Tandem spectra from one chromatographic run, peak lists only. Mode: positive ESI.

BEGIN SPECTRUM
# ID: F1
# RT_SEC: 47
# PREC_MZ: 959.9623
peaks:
337.911 27
413.258 48
447.463 30
458.931 53
507.876 50
535.120 70
582.256 68
741.590 28
825.935 34
825.990 83
884.542 54
921.970 53
950.504 71
957.268 13
957.926 43
957.988 100
END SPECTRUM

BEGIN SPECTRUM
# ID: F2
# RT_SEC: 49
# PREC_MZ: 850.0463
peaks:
223.761 4
246.016 3
247.924 4
258.954 4
297.987 4
298.924 5
319.932 4
320.899 4
357.937 5
359.940 9
377.175 4
388.985 4
429.959 5
431.899 4
431.935 8
451.946 5
456.782 3
459.815 4
462.957 4
471.947 5
493.916 4
543.753 4
543.967 9
563.983 7
675.978 10
677.005 3
678.982 5
694.979 3
805.726 4
808.006 100
808.880 6
809.004 26
810.008 3
810.036 3
813.780 3
850.052 33
END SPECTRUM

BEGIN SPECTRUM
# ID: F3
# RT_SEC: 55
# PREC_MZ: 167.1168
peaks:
102.971 16
137.107 21
143.998 22
162.019 26
167.115 100
END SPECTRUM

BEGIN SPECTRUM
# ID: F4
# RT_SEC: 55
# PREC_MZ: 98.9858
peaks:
98.986 100
END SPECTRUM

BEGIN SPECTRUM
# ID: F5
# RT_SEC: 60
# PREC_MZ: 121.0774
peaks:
120.062 15
120.074 13
121.055 15
121.077 100
END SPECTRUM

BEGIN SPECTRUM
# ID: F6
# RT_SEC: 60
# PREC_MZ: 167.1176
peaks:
84.961 16
140.118 17
143.994 24
162.012 15
164.982 7
167.115 100
END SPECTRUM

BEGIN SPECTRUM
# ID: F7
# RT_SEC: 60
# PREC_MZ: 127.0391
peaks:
84.961 39
97.937 26
99.004 18
102.970 28
109.029 23
109.064 21
127.041 100
END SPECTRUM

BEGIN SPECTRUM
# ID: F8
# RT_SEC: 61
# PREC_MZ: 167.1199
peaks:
89.058 3
138.951 11
149.107 3
161.010 15
162.014 6
167.119 100
END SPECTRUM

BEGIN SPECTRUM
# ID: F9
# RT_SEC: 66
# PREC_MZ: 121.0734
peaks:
120.010 17
120.929 5
121.057 29
121.079 100
END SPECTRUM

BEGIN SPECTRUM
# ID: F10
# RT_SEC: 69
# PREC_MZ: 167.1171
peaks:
84.967 3
102.972 13
123.096 18
125.979 10
167.115 100
END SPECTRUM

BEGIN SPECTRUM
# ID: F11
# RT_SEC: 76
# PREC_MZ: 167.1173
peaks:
107.948 8
120.084 16
123.085 8
138.990 9
139.123 7
149.109 8
161.986 6
162.005 4
167.118 100
END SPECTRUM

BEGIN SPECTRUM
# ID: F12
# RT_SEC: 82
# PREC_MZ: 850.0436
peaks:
189.089 6
190.080 5
205.964 4
228.905 3
234.961 5
246.933 4
299.923 10
300.925 5
305.197 4
359.955 3
431.921 3
431.951 4
443.304 3
451.960 6
471.972 6
491.069 4
514.598 3
523.964 4
543.974 4
544.208 4
544.978 3
560.787 4
583.978 4
635.979 6
645.050 4
655.965 10
675.988 21
696.987 3
711.977 4
751.467 3
807.867 5
807.999 100
808.995 8
809.076 5
810.013 4
850.051 55
END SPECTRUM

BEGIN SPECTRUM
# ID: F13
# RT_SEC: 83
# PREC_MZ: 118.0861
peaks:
76.932 4
118.088 100
END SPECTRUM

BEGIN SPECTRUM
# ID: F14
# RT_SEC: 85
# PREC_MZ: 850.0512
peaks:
228.898 4
236.964 3
246.907 3
248.912 9
254.968 4
267.111 5
309.950 4
317.935 4
319.919 4
320.913 4
338.934 4
350.961 3
359.928 6
398.797 4
408.928 3
429.227 3
431.911 5
432.912 3
432.990 4
436.929 3
451.956 5
471.954 4
523.918 5
523.953 5
543.965 4
563.960 9
637.972 5
655.967 7
675.813 3
675.981 14
693.823 4
693.999 5
695.989 4
807.995 100
808.885 5
809.006 11
END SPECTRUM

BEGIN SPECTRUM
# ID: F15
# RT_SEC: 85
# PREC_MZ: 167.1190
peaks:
84.950 36
120.978 56
143.996 100
145.001 60
163.011 84
END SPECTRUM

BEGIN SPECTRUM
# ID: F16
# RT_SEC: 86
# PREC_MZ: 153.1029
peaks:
113.971 59
123.081 100
END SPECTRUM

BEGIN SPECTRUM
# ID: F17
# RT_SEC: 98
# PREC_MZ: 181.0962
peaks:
97.968 38
99.951 48
113.011 37
113.960 41
138.962 43
141.960 83
159.970 100
166.214 10
177.954 19
181.099 40
END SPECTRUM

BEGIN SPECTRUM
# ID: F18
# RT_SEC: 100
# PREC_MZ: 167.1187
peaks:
115.008 33
126.984 19
138.077 16
143.984 21
162.006 20
164.055 16
167.119 100
END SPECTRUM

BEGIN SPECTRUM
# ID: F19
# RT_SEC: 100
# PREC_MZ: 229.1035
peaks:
123.074 22
141.107 26
163.938 20
178.025 12
181.100 100
181.954 21
204.947 16
211.108 13
END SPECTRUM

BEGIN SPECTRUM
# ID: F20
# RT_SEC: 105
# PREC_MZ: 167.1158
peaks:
120.087 17
144.001 28
161.986 10
162.011 45
167.118 100
END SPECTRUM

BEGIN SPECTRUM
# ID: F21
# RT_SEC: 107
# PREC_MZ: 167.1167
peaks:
84.957 12
105.002 5
137.111 21
139.124 12
144.002 11
149.076 10
151.083 10
151.099 9
161.995 10
167.118 100
END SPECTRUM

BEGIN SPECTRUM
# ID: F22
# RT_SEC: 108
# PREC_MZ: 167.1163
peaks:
84.959 11
125.982 25
149.070 15
149.109 9
162.004 6
167.119 100
END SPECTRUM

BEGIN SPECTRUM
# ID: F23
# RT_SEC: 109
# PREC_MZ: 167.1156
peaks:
84.960 11
111.029 9
125.984 8
143.985 8
144.001 8
161.985 8
162.018 15
167.119 100
END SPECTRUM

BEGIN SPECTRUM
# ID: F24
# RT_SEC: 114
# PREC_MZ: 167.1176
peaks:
84.962 12
96.069 9
125.988 13
131.973 11
139.085 12
139.122 13
143.994 13
149.963 11
162.006 31
167.117 100
END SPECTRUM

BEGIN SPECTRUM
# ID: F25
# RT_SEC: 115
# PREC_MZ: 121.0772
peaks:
96.993 14
121.077 100
END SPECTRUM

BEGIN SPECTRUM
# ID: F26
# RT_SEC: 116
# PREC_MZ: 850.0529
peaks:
175.989 4
209.117 4
209.949 3
221.947 4
227.931 3
229.939 4
233.963 3
245.942 4
248.898 3
248.925 4
276.959 4
278.918 4
289.100 3
299.915 4
319.935 5
324.933 4
328.968 3
347.989 4
357.919 4
431.935 5
493.332 4
543.957 5
563.964 5
578.227 3
584.006 4
584.955 3
655.978 7
675.931 4
675.989 11
697.002 3
807.783 4
808.007 100
809.005 17
810.048 3
812.884 3
850.052 26
END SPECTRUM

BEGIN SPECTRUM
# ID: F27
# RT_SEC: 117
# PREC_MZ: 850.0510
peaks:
175.987 5
193.997 4
227.931 5
257.953 9
258.955 4
266.933 4
272.900 6
299.929 8
319.930 5
323.827 5
328.955 5
340.933 5
364.922 6
388.975 4
416.777 4
419.974 4
432.891 4
451.942 5
458.883 5
471.964 5
500.963 4
523.955 6
543.968 10
563.960 7
583.986 5
657.971 7
675.975 22
807.836 7
807.871 5
807.996 100
808.113 5
808.928 4
808.994 20
809.904 4
810.023 6
850.049 44
END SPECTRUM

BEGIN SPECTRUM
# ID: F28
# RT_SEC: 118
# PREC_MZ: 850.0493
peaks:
181.038 4
221.957 3
227.932 8
236.952 4
237.977 4
245.939 8
248.914 8
251.137 3
274.905 4
291.059 5
313.209 4
319.931 5
322.884 4
341.924 3
359.937 5
395.012 3
411.947 4
429.970 3
431.945 3
439.980 3
441.008 4
462.019 3
540.844 4
541.924 4
543.962 8
563.985 4
564.896 4
635.938 5
675.972 17
788.007 4
807.903 10
808.003 100
809.007 19
810.007 3
847.953 3
850.048 31
END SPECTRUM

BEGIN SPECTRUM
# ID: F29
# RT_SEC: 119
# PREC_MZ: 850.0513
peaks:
167.943 6
175.981 8
200.068 5
212.900 5
226.920 6
227.925 7
243.948 11
244.097 7
244.929 7
299.922 5
312.126 5
355.889 8
357.939 7
383.959 7
428.029 5
440.005 8
456.962 6
461.754 8
471.947 7
481.003 7
494.853 5
523.973 5
543.955 19
563.981 14
584.933 5
655.939 8
669.104 5
675.912 7
675.963 23
807.810 5
807.992 100
808.106 6
808.949 8
809.017 30
812.783 7
850.052 70
END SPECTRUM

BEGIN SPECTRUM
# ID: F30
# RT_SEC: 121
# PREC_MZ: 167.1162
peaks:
84.957 16
102.972 12
106.026 16
108.004 18
138.992 16
144.000 11
167.115 100
END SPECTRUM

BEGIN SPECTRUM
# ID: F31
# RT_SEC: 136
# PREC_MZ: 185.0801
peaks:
97.064 100
162.971 69
172.952 38
END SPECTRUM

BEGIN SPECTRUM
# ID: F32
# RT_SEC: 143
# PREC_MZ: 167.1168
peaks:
84.954 7
121.066 25
124.087 20
125.982 18
139.124 16
149.108 16
162.003 10
167.116 100
END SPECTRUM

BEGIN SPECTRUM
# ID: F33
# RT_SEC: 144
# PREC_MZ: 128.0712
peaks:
85.065 15
128.072 100
END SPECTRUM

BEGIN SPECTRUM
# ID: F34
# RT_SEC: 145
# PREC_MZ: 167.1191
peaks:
84.961 94
139.116 100
144.000 86
150.093 94
161.978 25
162.020 98
END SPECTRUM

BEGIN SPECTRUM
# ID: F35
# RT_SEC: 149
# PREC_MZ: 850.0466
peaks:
223.095 5
227.919 5
228.919 5
250.929 5
269.929 6
275.089 5
285.971 3
299.931 3
309.983 4
317.946 4
324.942 4
328.960 4
333.946 3
337.954 7
360.952 4
370.973 3
378.005 4
379.010 5
381.955 5
382.947 4
422.993 4
442.994 4
461.874 4
471.960 4
563.955 3
583.906 5
655.993 4
675.977 8
787.981 3
791.738 4
807.876 8
808.000 100
808.896 5
809.009 18
809.964 3
850.049 36
END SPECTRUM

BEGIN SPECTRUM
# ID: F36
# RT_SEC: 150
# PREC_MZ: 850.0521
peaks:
197.118 4
227.889 3
227.929 8
229.922 5
232.929 3
236.959 5
245.091 3
245.941 5
247.929 4
256.967 6
290.936 3
299.928 7
319.941 4
328.973 4
339.912 4
391.947 5
403.944 4
409.890 3
411.901 6
411.956 5
431.923 4
452.944 3
543.953 6
563.963 12
571.175 5
635.967 6
636.004 3
643.962 4
651.918 3
675.877 4
675.946 4
676.004 12
807.997 100
808.997 19
810.004 7
850.060 34
END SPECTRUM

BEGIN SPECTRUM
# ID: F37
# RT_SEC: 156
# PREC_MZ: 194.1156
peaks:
153.947 64
177.097 100
194.114 66
END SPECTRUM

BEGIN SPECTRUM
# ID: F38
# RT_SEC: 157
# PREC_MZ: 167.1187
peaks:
84.962 13
125.990 28
140.124 12
143.995 3
150.050 14
161.975 17
162.007 12
167.116 100
END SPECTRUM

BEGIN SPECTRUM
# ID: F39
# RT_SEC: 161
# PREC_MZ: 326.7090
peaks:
101.074 14
147.075 23
169.139 10
185.165 74
186.168 14
191.052 9
197.132 11
200.068 8
213.139 12
213.161 23
214.151 12
226.119 23
228.135 9
237.090 8
244.101 13
244.131 100
245.135 31
259.068 8
266.201 19
285.265 10
309.236 12
310.209 7
311.224 8
321.042 13
321.101 4
325.143 10
END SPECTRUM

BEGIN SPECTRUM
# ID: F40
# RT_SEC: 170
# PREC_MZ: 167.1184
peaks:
84.958 23
120.985 18
131.058 5
143.988 16
144.003 21
167.115 100
END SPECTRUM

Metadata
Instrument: maXis
Study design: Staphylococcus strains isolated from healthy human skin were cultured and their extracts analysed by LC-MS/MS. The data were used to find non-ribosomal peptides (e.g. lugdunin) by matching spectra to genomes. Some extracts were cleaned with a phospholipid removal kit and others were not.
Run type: blank
Title: Staphylococcus healthy skin isolates
